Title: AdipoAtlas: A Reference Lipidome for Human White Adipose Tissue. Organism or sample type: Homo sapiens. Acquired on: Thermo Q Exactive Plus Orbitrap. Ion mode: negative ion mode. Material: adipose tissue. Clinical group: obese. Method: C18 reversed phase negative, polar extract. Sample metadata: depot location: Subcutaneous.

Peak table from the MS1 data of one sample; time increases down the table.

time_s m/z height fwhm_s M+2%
1175 875.686 7.0e4 12 15
1175 288.936 6.3e4 38 -
1175 650.573 4.4e4 8 -
1175 708.547 3.7e4 12 -
1176 304.914 8.8e4 42 -
1178 158.975 5.6e5 4 -
1178 115.921 4.5e5 28 -
1178 139.007 3.3e5 369 -
1178 228.963 8.3e4 40 -
1178 639.520 7.9e4 8 -
1178 629.491 7.7e4 8 33
1178 655.507 7.3e4 10 -
1178 658.517 6.7e4 10 28
1178 116.921 5.9e4 17 -
1178 665.536 5.4e4 9 -
1178 668.546 5.3e4 7 -
1178 101.934 4.6e4 21 -
1178 363.942 3.6e4 38 -
1178 384.875 3.4e4 35 -
1179 158.978 1.1e6 4 -
1179 683.527 3.1e5 13 -
1179 100.933 2.6e5 28 -
1179 160.976 1.6e5 67 -
1179 682.531 9.4e4 13 -
1179 712.553 9.0e4 13 -
1179 766.539 7.8e4 8 -
1179 596.562 7.8e4 11 -
1179 984.706 5.7e4 8 -
1179 1179.781 5.0e4 10 -
1179 872.683 4.5e4 10 -
1179 716.523 3.9e4 10 -
1179 156.981 3.4e4 18 -
1179 249.964 7.7e4 41 -
1180 1178.778 7.4e4 10 -
1180 356.924 3.8e4 31 -
1181 462.880 3.3e4 22 -
1182 400.909 5.8e4 28 -
1182 296.951 4.8e4 34 -
1183 384.935 7.1e5 36 -
1183 378.918 6.1e5 38 3
1183 310.931 5.2e5 39 -
1183 446.906 3.4e5 36 4
1183 362.941 3.0e5 38 -
1183 612.549 2.4e5 10 25
1183 527.447 2.0e5 9 -
1183 582.881 1.7e5 32 -
1183 639.568 7.1e4 10 -
1183 159.975 6.3e4 25 -
1183 576.864 5.8e4 32 -
1183 657.512 5.5e4 10 -
1183 805.645 4.8e4 16 -
1183 424.911 4.5e4 27 -
1183 566.903 4.5e4 32 -
1183 458.879 4.3e4 35 -
1183 754.575 4.1e4 12 -
1183 146.966 3.9e4 23 -
1183 492.899 3.7e4 31 -
1183 644.851 3.4e4 25 -
1183 452.923 5.5e5 34 -
1183 520.910 3.1e5 33 4
1183 588.898 1.8e5 23 -
1183 100.904 1.2e5 318 -
1183 322.904 9.5e4 34 -
1183 656.885 8.7e4 22 -
1183 430.928 8.0e4 36 -
1183 674.609 8.0e4 16 -
1183 372.901 6.0e4 39 -
1183 718.855 5.7e4 17 -
1183 402.885 4.8e4 37 -
1184 390.892 6.5e4 35 -
1184 364.938 4.5e4 37 -
1184 104.954 1.1e5 39 -
1184 650.868 1.1e5 22 -
1185 724.872 4.8e4 21 -
1186 306.919 2.4e5 37 -
1186 240.929 7.4e4 34 -
1186 508.876 7.0e4 36 -
1186 232.915 6.0e4 25 -
1186 394.892 3.3e4 36 -
1186 368.889 9.1e4 23 -
1186 308.916 8.6e4 36 -
1186 440.889 8.2e4 38 -
1186 142.896 5.8e4 76 -
1186 333.938 5.3e4 24 -
1186 376.903 4.6e4 28 -
1186 243.947 4.5e4 44 -
1186 526.866 3.4e4 22 -
1187 100.905 1.7e5 320 -
1187 311.934 3.5e4 38 -
1187 295.954 3.3e4 36 -
1187 254.917 1.4e5 40 -
1187 332.922 6.2e4 35 -
1187 197.963 3.3e4 38 -
1188 498.916 5.6e4 33 -
1188 504.864 5.2e4 23 -
1188 166.924 4.5e4 37 -
1188 352.912 3.8e4 20 -
1188 102.957 2.9e5 40 -
1188 238.932 2.1e5 38 -
1188 578.869 7.1e4 17 -
